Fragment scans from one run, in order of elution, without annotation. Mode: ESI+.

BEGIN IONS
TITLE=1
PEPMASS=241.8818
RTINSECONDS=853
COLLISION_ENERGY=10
50.9685 39
59.9955 44
81.9488 55
93.0919 39
139.1077 42
158.9982 72
166.9263 78
174.9577 50
190.1272 42
201.9567 100
207.8976 47
213.8867 53
214.8846 47
226.8026 64
232.1944 42
END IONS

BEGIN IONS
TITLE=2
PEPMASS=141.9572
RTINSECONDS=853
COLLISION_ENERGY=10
68.2173 94
68.4563 100
70.8109 94
72.5389 94
79.1302 94
79.7285 88
83.7355 100
85.7306 88
112.2894 88
130.5319 88
END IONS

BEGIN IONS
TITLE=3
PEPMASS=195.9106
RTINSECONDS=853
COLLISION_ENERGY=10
58.9816 25
72.9383 33
89.9404 32
96.9616 25
112.9551 40
117.9376 77
134.8948 100
135.0002 28
138.9511 30
139.8879 46
179.9823 26
END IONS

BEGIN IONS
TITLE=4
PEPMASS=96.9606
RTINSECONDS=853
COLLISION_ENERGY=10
61.8745 88
69.1261 88
80.4554 94
81.5537 88
85.1831 100
89.5170 88
END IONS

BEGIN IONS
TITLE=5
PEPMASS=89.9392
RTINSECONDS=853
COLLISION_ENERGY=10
50.3013 94
51.7736 100
65.5531 88
65.9974 94
76.0144 88
79.8297 94
END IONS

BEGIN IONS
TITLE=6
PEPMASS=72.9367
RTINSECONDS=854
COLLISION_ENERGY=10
52.7690 81
56.1143 71
57.3524 71
59.1016 67
63.4027 71
66.5825 100
69.8107 71
END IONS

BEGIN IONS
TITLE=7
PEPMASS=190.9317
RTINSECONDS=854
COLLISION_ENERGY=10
73.8850 45
92.0228 45
118.8805 45
135.0422 100
137.9784 52
END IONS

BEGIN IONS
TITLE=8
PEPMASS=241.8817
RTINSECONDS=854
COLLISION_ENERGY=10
51.0590 36
67.9322 38
71.9786 36
83.9654 100
143.8567 38
174.8651 41
189.7790 44
END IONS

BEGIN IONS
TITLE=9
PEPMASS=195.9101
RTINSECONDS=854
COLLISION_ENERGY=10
50.1108 58
51.3232 62
59.6913 61
61.3762 73
62.7328 61
68.3690 79
71.2213 58
72.9348 77
76.4705 67
90.9458 100
175.6615 62
183.2938 62
END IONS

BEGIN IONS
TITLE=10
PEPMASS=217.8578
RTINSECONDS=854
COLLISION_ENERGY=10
62.0560 74
84.9110 94
96.0620 74
126.8791 79
146.1806 79
216.0771 100
END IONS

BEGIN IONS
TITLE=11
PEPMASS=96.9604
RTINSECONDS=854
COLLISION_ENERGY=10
62.8889 99
69.1116 93
70.7911 100
82.5645 100
94.2638 100
END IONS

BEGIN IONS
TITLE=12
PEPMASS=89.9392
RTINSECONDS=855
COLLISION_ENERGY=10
60.9233 83
65.3207 89
70.8428 100
71.1430 89
75.5388 89
76.5919 78
END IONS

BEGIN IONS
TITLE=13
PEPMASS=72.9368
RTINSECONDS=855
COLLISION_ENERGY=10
53.1548 76
54.1508 100
55.7313 56
56.3473 64
END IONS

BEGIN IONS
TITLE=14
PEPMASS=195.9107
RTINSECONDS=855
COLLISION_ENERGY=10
54.0449 33
94.9632 69
103.9134 31
113.9631 87
115.9374 100
117.9319 49
138.9491 89
141.8658 42
149.9059 40
151.0722 53
156.8875 31
END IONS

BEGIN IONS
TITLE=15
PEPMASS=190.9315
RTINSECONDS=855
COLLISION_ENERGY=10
52.7230 97
65.3207 93
69.3825 93
76.4434 100
79.2142 93
82.1769 100
123.5298 93
128.2016 93
129.3934 100
130.8327 100
153.8104 100
END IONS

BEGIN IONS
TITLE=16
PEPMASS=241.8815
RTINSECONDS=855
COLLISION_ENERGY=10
63.0290 34
68.9210 32
95.9393 40
130.8843 43
140.9434 40
144.8625 47
147.8913 30
157.9630 100
159.0533 30
181.8934 47
184.8590 64
196.9287 49
196.9752 30
201.9542 40
202.8402 32
213.8889 49
END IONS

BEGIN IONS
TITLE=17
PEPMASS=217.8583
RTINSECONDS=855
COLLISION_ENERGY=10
54.3435 78
56.8114 83
58.2262 89
61.5132 78
78.6027 100
118.4032 78
127.4974 89
131.1560 83
145.8079 83
195.1254 78
END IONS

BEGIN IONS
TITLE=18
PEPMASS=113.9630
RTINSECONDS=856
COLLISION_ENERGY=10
58.8180 8
71.0895 8
73.7607 100
82.8713 7
103.8840 7
109.5588 7
111.5358 7
END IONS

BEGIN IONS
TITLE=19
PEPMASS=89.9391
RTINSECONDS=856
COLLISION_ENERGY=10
52.3905 100
61.6830 93
71.8063 93
85.5061 100
END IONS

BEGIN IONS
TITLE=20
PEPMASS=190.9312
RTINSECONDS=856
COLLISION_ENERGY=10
79.0337 100
79.0447 100
101.9247 93
117.1017 100
END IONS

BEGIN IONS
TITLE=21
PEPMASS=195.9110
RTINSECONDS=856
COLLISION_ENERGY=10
72.9358 57
94.9653 41
113.9629 45
114.8709 29
117.9308 100
117.9349 28
129.0774 29
148.0707 27
158.9625 59
175.1915 29
187.9080 41
END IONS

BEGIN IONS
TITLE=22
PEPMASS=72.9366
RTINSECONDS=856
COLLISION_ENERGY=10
63.2652 62
68.2585 100
70.2394 67
END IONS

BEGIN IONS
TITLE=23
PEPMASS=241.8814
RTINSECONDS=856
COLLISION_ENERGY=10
70.0647 68
75.9468 73
129.8686 64
158.8577 68
172.9598 68
184.9065 91
230.7940 100
236.2090 64
END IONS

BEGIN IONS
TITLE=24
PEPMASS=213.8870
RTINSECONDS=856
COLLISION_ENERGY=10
102.8761 73
127.9358 64
131.9265 100
149.8307 68
175.9244 86
END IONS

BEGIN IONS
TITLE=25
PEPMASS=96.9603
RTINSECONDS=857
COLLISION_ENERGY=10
57.5111 99
78.4148 100
END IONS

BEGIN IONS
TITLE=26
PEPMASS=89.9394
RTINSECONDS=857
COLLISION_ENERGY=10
55.5072 93
63.5001 93
71.3773 93
73.8465 93
84.9999 100
88.2684 93
END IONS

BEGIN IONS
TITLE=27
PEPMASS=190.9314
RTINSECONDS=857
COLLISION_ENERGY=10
50.1712 42
65.4850 42
67.5292 76
70.1657 42
71.2329 58
72.7482 42
88.1886 45
97.3870 42
108.2032 45
115.5010 48
125.6325 42
126.5036 42
135.4208 45
136.4621 88
150.9131 100
154.0631 42
186.7562 45
END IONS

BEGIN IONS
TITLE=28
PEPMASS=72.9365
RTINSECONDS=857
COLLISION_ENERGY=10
50.8842 100
51.2371 68
END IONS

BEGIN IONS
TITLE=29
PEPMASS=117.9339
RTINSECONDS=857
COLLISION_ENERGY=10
60.0099 88
75.2570 100
81.9300 88
84.2069 94
90.6426 94
98.2264 94
107.4294 94
END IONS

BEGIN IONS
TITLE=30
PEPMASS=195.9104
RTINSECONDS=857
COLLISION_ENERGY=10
82.9910 35
91.9777 55
96.9579 47
98.9612 37
113.9646 100
118.0017 33
END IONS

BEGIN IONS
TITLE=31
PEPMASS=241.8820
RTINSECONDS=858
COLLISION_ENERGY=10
70.0230 58
140.8738 100
201.9536 77
217.0427 62
END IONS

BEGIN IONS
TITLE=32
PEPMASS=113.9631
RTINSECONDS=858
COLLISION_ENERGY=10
53.7418 43
55.0552 43
60.8721 40
69.1657 46
72.5341 40
76.7466 51
96.8121 40
96.9605 100
110.5179 40
END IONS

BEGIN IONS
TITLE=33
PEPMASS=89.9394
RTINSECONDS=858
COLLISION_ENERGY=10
57.0499 100
70.8851 93
75.7155 100
87.3730 100
END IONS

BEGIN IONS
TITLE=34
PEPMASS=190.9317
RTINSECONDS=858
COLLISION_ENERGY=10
104.0955 57
112.9576 53
123.9213 50
133.9034 100
148.9349 57
END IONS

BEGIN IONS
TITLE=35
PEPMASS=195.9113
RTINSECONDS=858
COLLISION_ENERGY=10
55.0784 100
62.0870 93
71.9387 93
117.1463 100
189.0157 100
END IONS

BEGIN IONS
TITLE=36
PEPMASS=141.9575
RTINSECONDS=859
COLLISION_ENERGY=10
67.0237 100
101.9574 94
107.0488 88
119.0116 88
131.1640 94
END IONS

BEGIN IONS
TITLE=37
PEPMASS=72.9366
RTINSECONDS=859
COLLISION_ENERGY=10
70.8166 100
END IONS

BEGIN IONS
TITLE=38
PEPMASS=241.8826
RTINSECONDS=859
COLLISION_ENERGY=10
69.9252 47
111.8683 57
128.8309 47
170.8628 55
171.8628 100
203.8268 63
END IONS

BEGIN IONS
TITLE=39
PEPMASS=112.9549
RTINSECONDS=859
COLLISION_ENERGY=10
66.8753 100
69.3298 88
71.1426 94
76.7735 94
85.3179 94
96.9123 94
102.4456 94
111.2696 94
END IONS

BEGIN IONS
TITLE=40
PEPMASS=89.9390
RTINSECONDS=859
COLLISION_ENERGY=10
55.1495 88
74.8812 94
81.7056 88
84.4384 100
85.3057 100
END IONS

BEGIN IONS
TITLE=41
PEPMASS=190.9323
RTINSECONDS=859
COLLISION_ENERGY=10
67.5453 93
111.9678 93
122.1690 100
184.7826 100
END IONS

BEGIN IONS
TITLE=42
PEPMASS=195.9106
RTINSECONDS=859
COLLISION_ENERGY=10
81.0176 28
96.9616 44
113.9630 42
117.8546 30
117.9352 100
127.8879 30
158.9624 34
176.2291 28
END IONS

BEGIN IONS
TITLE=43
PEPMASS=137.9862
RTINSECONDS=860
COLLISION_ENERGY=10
67.2457 100
74.5864 88
74.8566 100
75.6041 94
81.3537 94
117.3118 88
END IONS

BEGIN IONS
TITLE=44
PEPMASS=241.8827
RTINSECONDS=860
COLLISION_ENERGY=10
58.9048 86
61.9872 100
101.0242 86
114.9707 86
122.8458 75
161.9994 86
201.8682 75
233.8503 81
END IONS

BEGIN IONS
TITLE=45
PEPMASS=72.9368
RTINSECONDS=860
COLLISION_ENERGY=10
69.2022 100
70.9035 93
END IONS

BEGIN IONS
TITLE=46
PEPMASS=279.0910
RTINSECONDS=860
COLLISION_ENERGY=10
55.0619 26
68.8835 22
124.9012 24
127.8632 26
132.9060 33
154.0742 45
157.1966 46
171.8640 100
172.8631 45
172.8681 26
177.8589 20
180.9171 35
197.8380 23
200.8549 62
201.0435 64
213.8836 51
240.8856 23
241.8854 42
260.9158 30
279.0933 66
END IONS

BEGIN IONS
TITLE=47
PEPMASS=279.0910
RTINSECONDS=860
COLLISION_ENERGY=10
72.9478 11
88.9921 12
115.9149 11
122.9986 19
125.0917 10
139.8899 19
152.8718 18
167.8565 16
170.0266 29
170.8707 20
173.0497 26
190.8674 17
197.8932 11
197.9579 10
200.8568 50
201.0385 12
201.0459 23
211.8935 18
213.8860 28
219.8823 26
229.8820 10
241.8787 23
246.0074 32
261.8838 18
279.0899 100
END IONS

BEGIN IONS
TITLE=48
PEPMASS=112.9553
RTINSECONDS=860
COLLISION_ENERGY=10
59.6709 94
60.4738 82
69.6574 88
74.1431 94
76.8841 88
80.2259 82
104.0871 94
110.6646 100
END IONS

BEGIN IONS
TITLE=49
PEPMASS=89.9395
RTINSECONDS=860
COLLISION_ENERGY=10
53.3137 89
55.5984 100
66.7782 83
END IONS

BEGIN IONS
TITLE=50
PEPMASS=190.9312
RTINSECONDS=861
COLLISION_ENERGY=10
74.9927 93
117.8589 100
138.8965 93
183.9329 100
END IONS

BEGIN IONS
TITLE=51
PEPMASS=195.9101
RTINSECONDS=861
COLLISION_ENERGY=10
80.1153 40
85.9047 37
85.9432 53
96.9589 44
102.0151 33
110.1094 33
113.9638 49
117.9354 100
132.0319 33
138.0799 33
170.1149 34
186.1095 35
END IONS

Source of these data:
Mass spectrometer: Waters SYNAPT G2-S
